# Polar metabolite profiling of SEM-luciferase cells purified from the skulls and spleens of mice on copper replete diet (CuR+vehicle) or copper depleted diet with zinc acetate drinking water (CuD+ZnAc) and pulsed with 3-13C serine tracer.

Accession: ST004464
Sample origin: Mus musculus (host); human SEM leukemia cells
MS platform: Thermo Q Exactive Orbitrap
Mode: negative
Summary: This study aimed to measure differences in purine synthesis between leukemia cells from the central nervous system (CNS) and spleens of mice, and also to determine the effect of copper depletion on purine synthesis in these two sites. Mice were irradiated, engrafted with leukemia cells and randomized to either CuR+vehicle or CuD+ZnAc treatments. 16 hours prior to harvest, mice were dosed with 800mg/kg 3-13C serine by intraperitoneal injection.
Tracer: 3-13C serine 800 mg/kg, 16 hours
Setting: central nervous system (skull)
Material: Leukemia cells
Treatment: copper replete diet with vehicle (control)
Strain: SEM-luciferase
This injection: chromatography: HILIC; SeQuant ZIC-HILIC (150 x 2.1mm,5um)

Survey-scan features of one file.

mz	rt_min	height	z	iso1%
627.504	1.74	3.1e5	-	-
555.276	1.74	3.1e5	-	-
337.207	1.74	3.0e5	-	-
736.525	1.74	2.9e5	-	-
167.018	1.74	2.4e5	-	-
448.243	1.74	2.4e5	-	-
353.202	1.74	2.3e5	-	-
72.993	1.74	1.7e5	-	-
326.189	1.76	3.0e6	-	-
384.058	1.76	1.5e6	-	-
764.530	1.76	1.3e6	-	-
331.266	1.76	7.9e5	-	-
298.158	1.76	7.3e5	-	-
740.528	1.76	6.1e5	1	56
421.228	1.76	5.6e5	-	-
762.515	1.76	3.7e5	-	-
282.281	1.76	3.4e5	-	-
673.486	1.76	2.9e5	-	-
365.344	1.76	2.6e5	-	-
340.205	1.78	1.8e6	-	-
793.549	1.78	1.0e6	-	-
447.136	1.78	6.7e5	-	-
329.250	1.78	6.6e5	-	-
333.281	1.78	4.0e5	-	-
456.965	1.78	3.7e5	-	-
856.613	1.78	3.4e5	-	-
576.131	1.78	3.4e5	-	-
510.143	1.78	3.1e5	-	-
575.137	1.78	3.1e5	-	-
481.249	1.78	2.4e5	-	-
752.561	1.78	2.0e5	-	-
381.233	1.78	1.7e5	-	-
844.578	1.80	2.5e6	1	53
847.598	1.80	2.0e6	1	68
766.547	1.80	1.8e6	-	-
279.234	1.80	1.8e6	-	-
265.149	1.80	1.7e6	-	-
309.281	1.80	1.4e6	1	31
367.266	1.80	1.1e6	-	-
866.563	1.80	9.4e5	1	71
312.292	1.80	5.9e5	-	-
299.260	1.80	5.8e5	-	-
894.592	1.80	5.7e5	-	-
334.003	1.80	5.7e5	-	-
284.261	1.80	4.8e5	-	-
434.239	1.80	3.7e5	-	-
328.238	1.80	2.8e5	-	-
353.217	1.80	2.4e5	-	-
98.396	1.80	2.3e5	-	-
570.129	1.82	1.0e6	1	47
269.249	1.82	1.0e6	-	-
271.229	1.82	9.1e5	-	-
297.245	1.82	9.1e5	-	-
348.039	1.82	8.1e5	-	-
341.062	1.82	5.9e5	-	-
536.506	1.82	4.7e5	-	-
156.001	1.82	4.3e5	-	-
154.996	1.82	4.1e5	-	-
183.013	1.82	4.0e5	-	-
352.287	1.82	3.5e5	-	-
507.983	1.82	3.2e5	-	-
185.083	1.82	3.1e5	-	-
80.965	1.84	1.8e6	-	-
253.218	1.84	1.7e6	1	15
248.081	1.84	1.4e6	-	-
482.256	1.84	1.0e6	2	42
241.218	1.84	1.0e6	-	-
279.161	1.84	9.5e5	-	-
384.559	1.84	7.1e5	-	-
268.984	1.84	6.7e5	-	-
277.146	1.84	5.5e5	-	-
307.265	1.84	5.2e5	-	-
828.581	1.84	5.1e5	-	-
257.991	1.84	4.5e5	-	-
254.014	1.84	4.3e5	-	-
311.297	1.84	4.1e5	-	-
749.194	1.84	3.8e5	-	-
422.771	1.84	3.5e5	-	-
873.610	1.84	3.4e5	-	-
321.210	1.84	2.8e5	-	-
94.113	1.84	2.7e5	-	-
289.025	1.84	2.4e5	-	-
820.577	1.86	4.6e6	1	51
846.594	1.86	3.7e6	-	-
842.563	1.86	3.1e6	1	61
818.562	1.86	2.9e6	1	48
155.993	1.86	2.9e6	-	-
868.579	1.86	2.5e6	1	53
251.097	1.86	2.2e6	-	-
763.568	1.86	2.2e6	1	51
554.134	1.86	1.7e6	1	43
420.035	1.86	1.5e6	-	-
327.182	1.86	1.1e6	-	-
260.993	1.86	1.1e6	-	-
327.234	1.86	1.1e6	-	-
574.134	1.86	1.0e6	-	-
303.234	1.86	8.9e5	-	-
388.062	1.86	7.5e5	-	-
168.967	1.86	7.5e5	-	-
229.018	1.86	7.0e5	-	-
